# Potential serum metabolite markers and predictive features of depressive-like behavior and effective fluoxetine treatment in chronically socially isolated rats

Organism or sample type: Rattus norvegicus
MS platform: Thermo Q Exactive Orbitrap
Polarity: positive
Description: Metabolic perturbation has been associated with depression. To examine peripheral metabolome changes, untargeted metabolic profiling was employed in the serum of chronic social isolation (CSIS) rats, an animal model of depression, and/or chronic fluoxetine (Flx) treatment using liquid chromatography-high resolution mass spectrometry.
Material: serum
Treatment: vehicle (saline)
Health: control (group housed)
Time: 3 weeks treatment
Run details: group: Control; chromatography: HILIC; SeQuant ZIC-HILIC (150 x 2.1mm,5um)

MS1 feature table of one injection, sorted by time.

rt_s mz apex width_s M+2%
377 221.128 3.6e4 17 -
381 269.095 2.6e5 20 -
381 260.221 7.3e4 17 -
381 96.044 4.1e4 17 -
381 459.170 2.2e4 23 -
384 316.248 1.3e6 13 -
384 116.107 1.1e6 10 -
384 127.012 2.5e5 13 -
384 124.087 9.1e4 13 -
384 740.520 5.9e4 37 -
384 119.090 3.5e4 137 -
384 110.060 3.3e4 17 -
384 154.086 2.5e4 20 -
387 60.045 1.1e6 20 -
387 104.107 1.0e6 37 -
387 211.070 8.6e5 17 -
387 74.096 5.8e5 33 -
387 480.277 5.5e5 13 -
387 191.062 3.3e5 13 -
387 141.010 2.4e5 17 -
387 125.107 1.4e5 17 -
387 160.097 1.4e5 13 -
387 193.059 1.1e5 13 -
387 381.028 1.0e5 26 -
387 108.081 9.1e4 33 -
387 143.007 7.9e4 13 -
387 63.522 6.8e4 20 -
387 690.504 5.7e4 23 -
387 538.279 5.7e4 13 -
387 201.991 4.8e4 53 -
387 716.521 4.3e4 17 -
387 183.988 4.2e4 60 -
387 220.081 4.0e4 37 -
387 766.535 2.9e4 17 -
387 89.042 2.7e4 80 -
387 124.100 2.4e4 23 -
391 533.325 1.2e6 13 -
391 158.154 6.2e5 17 -
391 755.369 2.8e5 13 -
391 210.087 1.3e5 23 -
391 199.180 3.3e4 30 -
391 784.534 3.0e4 23 -
394 83.063 1.0e6 13 -
394 74.060 8.1e5 10 -
394 242.174 7.1e5 10 -
394 128.107 5.1e5 16 -
394 142.123 5.0e5 16 -
394 436.159 5.0e5 13 -
394 658.204 3.3e5 10 -
394 358.185 3.1e5 13 -
394 83.051 2.1e5 34 -
394 97.076 1.7e5 16 -
394 128.070 1.4e5 16 -
394 312.216 1.1e5 16 -
394 240.037 9.5e4 16 -
394 220.052 8.7e4 20 -
394 134.096 8.2e4 13 -
394 157.061 7.8e4 13 -
394 172.097 7.5e4 20 -
394 435.205 6.7e4 13 -
394 371.000 5.2e4 26 -
394 175.031 4.9e4 27 -
394 225.123 4.9e4 26 -
394 169.977 4.3e4 43 -
394 105.045 2.7e4 57 -
397 132.102 1.5e6 46 -
397 288.216 1.5e6 13 -
397 163.031 1.4e6 20 36
397 115.054 1.4e6 20 -
397 141.070 1.3e6 16 -
397 181.041 6.0e5 16 -
397 128.062 5.9e5 20 14
397 117.070 5.6e5 30 -
397 60.019 4.4e5 16 -
397 152.026 3.7e5 20 -
397 170.072 3.0e5 16 -
397 204.057 2.9e5 16 -
397 182.096 2.7e5 16 -
397 162.023 2.4e5 20 -
397 183.038 2.4e5 16 -
397 246.067 2.1e5 30 -
397 149.046 1.9e5 13 -
397 181.023 1.7e5 20 -
397 60.518 1.5e5 16 -
397 242.088 1.3e5 16 -
397 167.026 1.1e5 23 -
397 154.023 1.1e5 20 -
397 213.983 9.8e4 40 -
397 489.796 8.7e4 37 -
397 196.097 8.0e4 16 -
397 172.956 7.1e4 26 -
397 171.076 7.0e4 23 -
397 111.044 6.6e4 13 -
397 264.078 4.6e4 23 -
397 109.076 4.6e4 20 -
397 106.065 4.1e4 17 -
397 165.010 4.0e4 30 -
397 325.052 3.9e4 13 -
400 236.083 1.2e6 16 31
400 84.057 1.2e6 67 -
